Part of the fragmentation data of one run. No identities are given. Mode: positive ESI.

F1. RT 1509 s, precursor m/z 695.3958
{"mz_values": [136.848,167.982,184.073,353.188,410.095,499.411,581.279,637.340,653.461,657.927], "intensity_values": [42,49,364,184,45,44,395,1000,42,44]}

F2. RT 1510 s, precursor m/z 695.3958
{"mz_values": [510.490,637.396,677.512], "intensity_values": [41,1000,46]}

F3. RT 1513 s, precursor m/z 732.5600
{"mz_values": [184.015,547.494,591.616,676.490,714.489,715.509], "intensity_values": [1000,84,42,41,187,80]}

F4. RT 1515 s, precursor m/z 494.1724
{"mz_values": [113.098,184.074,245.149,279.181,289.150,293.232,307.208,356.398,364.209,377.082,406.952,413.197,421.449,431.326,434.401,435.230,436.384,443.953,445.229,448.391,449.394,458.485,459.469,462.370,465.427,475.352,476.434,477.280], "intensity_values": [80,131,61,66,43,94,189,43,63,44,49,69,143,328,124,73,51,82,434,79,1000,100,47,69,41,231,707,410]}

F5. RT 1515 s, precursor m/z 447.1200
{"mz_values": [149.045,150.044,151.042,167.055,225.044,227.039,259.013,326.983,341.016,342.018,343.015,344.993,359.028,360.030,361.026], "intensity_values": [365,55,143,75,81,49,64,109,139,114,675,43,156,165,1000]}

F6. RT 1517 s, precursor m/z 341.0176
{"mz_values": [324.987,341.018], "intensity_values": [387,1000]}

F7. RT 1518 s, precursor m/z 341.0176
{"mz_values": [281.255,283.127,285.249,299.270,322.289,323.242,325.010,325.997], "intensity_values": [63,43,88,47,109,174,1000,70]}

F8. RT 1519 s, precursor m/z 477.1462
{"mz_values": [137.090,195.039,224.801,283.244,301.373,327.057,329.168,337.283,341.410,365.332,369.355,370.276,382.744,403.433,408.464,414.373,417.301,418.354,419.361,420.366,432.445,435.167,441.379,443.394,445.402,458.547,459.377,460.389], "intensity_values": [109,69,51,93,51,61,52,65,263,52,52,92,59,93,53,150,159,171,91,87,74,86,130,72,84,265,888,1000]}

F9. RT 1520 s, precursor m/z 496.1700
{"mz_values": [104.087,184.080,355.396,397.228,425.439,433.386,447.205,450.804,451.450,453.242,477.346,478.354,479.381,487.846], "intensity_values": [74,158,58,53,49,133,134,41,177,43,50,1000,308,45]}

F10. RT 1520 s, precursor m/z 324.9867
{"mz_values": [139.119,181.077,195.099,209.127,211.078,213.066,237.146,251.187,261.195,264.894,267.184,268.245,279.255,280.106,281.083,289.259,293.254,306.211,307.190,308.251], "intensity_values": [64,70,41,48,81,53,62,57,48,235,181,54,121,66,65,140,80,165,1000,148]}

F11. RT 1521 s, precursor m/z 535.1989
{"mz_values": [195.124,237.133,341.129,361.200,371.387,446.435,447.363,457.851,459.238,461.321,472.337,475.353,477.311,487.257,489.587,490.406,499.215,516.443,517.422,518.523,527.349], "intensity_values": [46,52,129,66,50,49,80,54,55,93,58,265,194,42,105,42,63,107,1000,150,45]}

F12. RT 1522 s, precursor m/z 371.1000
{"mz_values": [116.968,195.036,268.950,285.010,310.997,329.007,353.044,355.070], "intensity_values": [152,1000,77,117,90,112,41,128]}

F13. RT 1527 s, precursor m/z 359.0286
{"mz_values": [123.042,137.040,151.152,179.064,181.162,183.131,191.172,212.230,221.167,235.112,246.103,247.279,256.253,269.339,271.058,288.275,296.296,299.083,301.249,313.361,314.302,317.151,323.201,324.197,340.683,341.284,342.157,343.046], "intensity_values": [121,60,60,77,88,108,109,125,102,65,67,120,120,75,142,99,95,322,81,491,885,301,59,87,277,1000,274,76]}

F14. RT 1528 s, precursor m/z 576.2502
{"mz_values": [123.040,291.298,307.208,308.155,379.370,386.363,388.284,392.314,435.441,444.349,445.204,446.496,464.562,471.430,477.306,478.410,489.168,513.422,516.159,516.953,518.383,529.451,530.544,531.364,541.398,557.518,558.490,559.457], "intensity_values": [75,81,130,218,91,236,107,200,115,107,615,124,76,88,85,134,102,222,165,75,215,89,88,245,82,229,1000,780]}

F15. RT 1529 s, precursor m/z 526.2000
{"mz_values": [448.218,449.119,463.438,481.435,507.461,508.402], "intensity_values": [114,1000,83,91,70,166]}

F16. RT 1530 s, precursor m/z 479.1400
{"mz_values": [123.049,151.194,195.087,213.031,243.188,341.374,347.408,380.422,381.401,382.341,391.380,401.055,403.165,405.388,415.478,416.314,419.380,421.276,423.196,433.371,434.341,443.471,447.431,448.917,461.336,462.229,463.189,470.569], "intensity_values": [50,59,95,77,57,90,79,58,52,58,81,65,100,51,76,60,433,316,458,86,293,73,60,55,1000,117,54,90]}

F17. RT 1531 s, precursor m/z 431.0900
{"mz_values": [98.984,149.045,150.044,151.041,167.055,208.953,225.043,311.294,326.984,341.018,342.018,343.016,359.029,360.029,361.026,431.087], "intensity_values": [191,388,57,129,80,46,47,163,74,155,163,662,196,266,1000,72]}

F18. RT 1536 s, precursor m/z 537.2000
{"mz_values": [147.065,149.045,150.043,167.055,221.083,222.084,223.063,224.063,281.051,282.052,299.062,300.062,326.967,341.015,342.020,344.974,345.975,359.029,360.028,415.037,416.037,419.850,478.864,504.107], "intensity_values": [46,682,128,157,129,60,110,68,754,867,904,1000,43,62,112,98,148,62,200,283,900,76,154,183]}

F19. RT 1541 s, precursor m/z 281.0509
{"mz_values": [123.139,137.059,141.090,149.056,165.177,197.022,207.145,221.111,223.158,235.225,239.169,245.270,263.205], "intensity_values": [42,42,60,57,48,46,69,290,69,88,87,174,1000]}

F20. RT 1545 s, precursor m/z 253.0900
{"mz_values": [123.150,137.155,151.006,165.160,169.085,177.083,193.158,195.000,197.175,209.174,210.985,217.172,235.240], "intensity_values": [71,52,56,48,116,58,171,711,82,58,739,116,1000]}

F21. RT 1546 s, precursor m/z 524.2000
{"mz_values": [104.107,184.073,506.362], "intensity_values": [513,1000,86]}

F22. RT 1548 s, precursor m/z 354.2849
{"mz_values": [103.056,175.052,266.962,336.284,337.214], "intensity_values": [1000,745,109,96,378]}

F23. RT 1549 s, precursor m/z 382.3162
{"mz_values": [103.049,175.028,309.279,319.127,322.223,324.078,337.226,346.399,347.148,364.260,365.289], "intensity_values": [1000,515,42,70,81,52,364,57,47,387,114]}

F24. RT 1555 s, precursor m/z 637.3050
{"mz_values": [147.117,184.073,337.024,353.187,393.086,449.149,469.118,525.179,581.242,637.304], "intensity_values": [37,68,108,45,266,50,74,426,912,1000]}

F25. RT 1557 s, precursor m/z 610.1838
{"mz_values": [149.045,184.073,221.084,239.095,266.999,281.051,285.010,299.062,344.976,355.070,400.985,415.037,418.995], "intensity_values": [154,49,256,126,47,140,280,187,52,1000,105,85,50]}

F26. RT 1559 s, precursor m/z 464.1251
{"mz_values": [123.077,334.251,401.263,403.376,404.377,405.411,406.287,419.260,421.347,445.419,446.480,447.209], "intensity_values": [56,83,102,41,63,43,75,538,44,192,493,1000]}

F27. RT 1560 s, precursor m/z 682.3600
{"mz_values": [416.196,497.428,619.560,637.345,638.336,664.439,665.533,673.500], "intensity_values": [60,133,51,1000,71,169,135,181]}

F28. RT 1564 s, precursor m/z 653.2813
{"mz_values": [99.026,329.097,353.001,409.063,485.094,541.157,597.219,653.282], "intensity_values": [62,222,48,212,67,694,1000,306]}

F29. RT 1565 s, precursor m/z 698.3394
{"mz_values": [184.073,329.095,409.061,541.157,597.219,653.282], "intensity_values": [125,56,70,393,1000,752]}

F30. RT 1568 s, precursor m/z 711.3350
{"mz_values": [184.008,362.044,365.374,461.459,465.331,466.544,517.419,526.415,541.462,570.725,575.819,589.101,593.167,602.646,612.572,613.593,625.967,648.562,651.426,652.547,653.466,665.043,665.650,666.758,675.613,679.703,681.621,693.424], "intensity_values": [97,94,111,97,91,98,101,172,117,103,84,123,106,139,86,168,116,152,402,247,1000,99,91,274,90,91,88,796]}

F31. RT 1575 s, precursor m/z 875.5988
{"mz_values": [184.152,506.364,559.461,591.390,605.409,615.639,689.602,690.703,691.546,718.333,730.600,734.683,739.711,741.676,743.435,773.768,788.623,812.520,815.632,816.686,817.625,821.668,832.606,839.645,841.164,843.615,857.565,858.605], "intensity_values": [49,57,51,69,58,71,75,1000,62,56,57,188,53,47,59,90,89,66,91,91,428,139,61,187,49,256,858,72]}

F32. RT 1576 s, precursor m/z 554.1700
{"mz_values": [100.112,104.107,184.073,199.133,311.294], "intensity_values": [86,45,45,812,1000]}

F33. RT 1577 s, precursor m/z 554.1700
{"mz_values": [199.112,311.375,341.357,350.265,373.250,409.133,411.421,431.406,435.440,437.226,455.512,459.765,472.563,473.479,480.459,491.373,493.756,494.506,496.466,508.719,509.451,518.256,519.361,535.549,536.514,537.500], "intensity_values": [401,1000,60,61,43,50,67,48,44,44,56,40,45,99,41,515,70,117,128,127,503,72,178,170,289,330]}

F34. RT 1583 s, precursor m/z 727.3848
{"mz_values": [369.228,370.266,629.607,653.462,654.339,655.150,669.285], "intensity_values": [103,65,183,157,935,45,1000]}

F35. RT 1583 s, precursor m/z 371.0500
{"mz_values": [116.968,195.036,268.950,310.997,329.007,353.044,371.054], "intensity_values": [152,1000,81,110,117,45,57]}

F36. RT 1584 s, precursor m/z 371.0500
{"mz_values": [129.026,147.036,195.017,241.010,259.159,295.005,310.985,325.324,326.345,329.019,353.151,355.090], "intensity_values": [126,121,227,121,471,94,98,44,47,1000,235,876]}

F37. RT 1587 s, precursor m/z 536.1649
{"mz_values": [104.107,147.066,149.045,167.055,221.084,223.064,239.095,281.051,299.062,326.966,341.018,344.976,359.029,415.037], "intensity_values": [48,41,585,124,131,115,53,802,1000,64,110,241,167,457]}

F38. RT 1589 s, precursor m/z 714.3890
{"mz_values": [181.026,184.073,313.120,369.183,557.206,613.268,669.331], "intensity_values": [46,482,103,559,341,1000,980]}

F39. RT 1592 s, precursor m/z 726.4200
{"mz_values": [149.065,184.073,369.183,447.170,541.469,543.492,621.304,626.335,628.545,653.334], "intensity_values": [41,230,1000,204,43,50,71,44,56,41]}

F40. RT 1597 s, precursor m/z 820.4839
{"mz_values": [313.140,385.335,564.374,619.515,621.526,627.144,633.709,634.800,635.619,637.582,679.616,680.714,697.683,708.785,720.599,733.637,758.022,760.626,761.567,773.516,775.926,777.466,784.638,785.596,788.593,789.537,802.519,803.570], "intensity_values": [56,53,53,46,59,72,47,155,540,85,179,45,68,50,47,117,54,117,95,483,52,61,97,67,141,751,1000,133]}

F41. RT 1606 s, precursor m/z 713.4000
{"mz_values": [184.005,254.011,274.201,310.040,370.252,371.213,378.188,431.291,511.732,521.472,572.512,575.513,583.328,592.447,607.369,613.663,615.545,632.808,637.434,650.372,652.273,653.330,654.702,655.346,668.524,669.770,695.367,704.985], "intensity_values": [88,98,69,76,66,95,69,100,60,143,113,101,78,111,73,87,370,107,98,65,67,120,143,1000,494,75,465,71]}

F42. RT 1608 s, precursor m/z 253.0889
{"mz_values": [123.134,124.958,151.090,161.143,169.106,175.108,177.033,181.151,189.178,193.055,194.950,195.907,197.165,207.260,211.038,212.002,235.179,236.051], "intensity_values": [80,49,62,40,52,77,58,42,72,292,959,59,87,56,982,53,1000,140]}

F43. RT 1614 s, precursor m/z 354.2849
{"mz_values": [103.033,175.026,266.924,309.264,336.353,337.217], "intensity_values": [1000,679,118,43,101,357]}

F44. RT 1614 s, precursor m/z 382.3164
{"mz_values": [99.134,103.075,330.660,382.313], "intensity_values": [45,1000,41,189]}

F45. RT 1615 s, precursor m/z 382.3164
{"mz_values": [103.064,175.130,319.322,322.253,337.351,364.332,365.391], "intensity_values": [1000,494,42,56,233,362,120]}

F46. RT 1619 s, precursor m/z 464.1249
{"mz_values": [113.115,177.119,334.337,383.264,390.323,401.298,403.337,404.418,419.363,427.357,428.403,445.396,446.421,447.234,447.883], "intensity_values": [40,60,72,42,41,66,54,60,409,59,92,475,1000,680,54]}

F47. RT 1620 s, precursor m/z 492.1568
{"mz_values": [447.313,473.468,474.352], "intensity_values": [1000,85,189]}

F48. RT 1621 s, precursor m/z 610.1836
{"mz_values": [149.045,167.055,184.073,221.084,225.043,239.095,266.999,268.977,281.051,285.010,299.062,344.976,355.070,400.985,415.036,418.996], "intensity_values": [453,112,42,523,58,277,195,53,367,1000,404,161,976,277,62,141]}

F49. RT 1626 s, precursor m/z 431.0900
{"mz_values": [98.984,149.045,151.042,167.055,208.953,210.950,311.295,341.018,342.018,343.016,359.029,360.030,361.026,431.087], "intensity_values": [555,286,88,50,227,111,118,136,126,697,198,219,1000,249]}

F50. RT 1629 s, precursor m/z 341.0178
{"mz_values": [97.118,121.107,123.122,137.156,151.125,193.173,197.179,209.095,211.041,223.234,228.218,229.166,263.225,267.173,278.128,280.271,281.226,283.053,285.260,295.159,296.249,299.302,305.201,309.332,323.285,324.224,325.069,326.121], "intensity_values": [108,60,162,78,70,61,68,75,85,62,95,62,74,128,61,80,536,131,188,109,177,178,93,74,1000,134,221,199]}

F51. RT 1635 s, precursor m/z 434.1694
{"mz_values": [237.073,385.130,416.505,417.138], "intensity_values": [306,1000,83,269]}

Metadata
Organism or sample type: Mus musculus
Instrument: LTQ Orbitrap Velos
Study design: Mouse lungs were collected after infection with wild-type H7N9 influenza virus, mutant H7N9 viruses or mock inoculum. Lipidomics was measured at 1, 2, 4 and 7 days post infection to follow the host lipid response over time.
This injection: material: lung; method: lipidomics LC-MS/MS positive mode, LTQ Orbitrap Velos; time: 4 days
Project: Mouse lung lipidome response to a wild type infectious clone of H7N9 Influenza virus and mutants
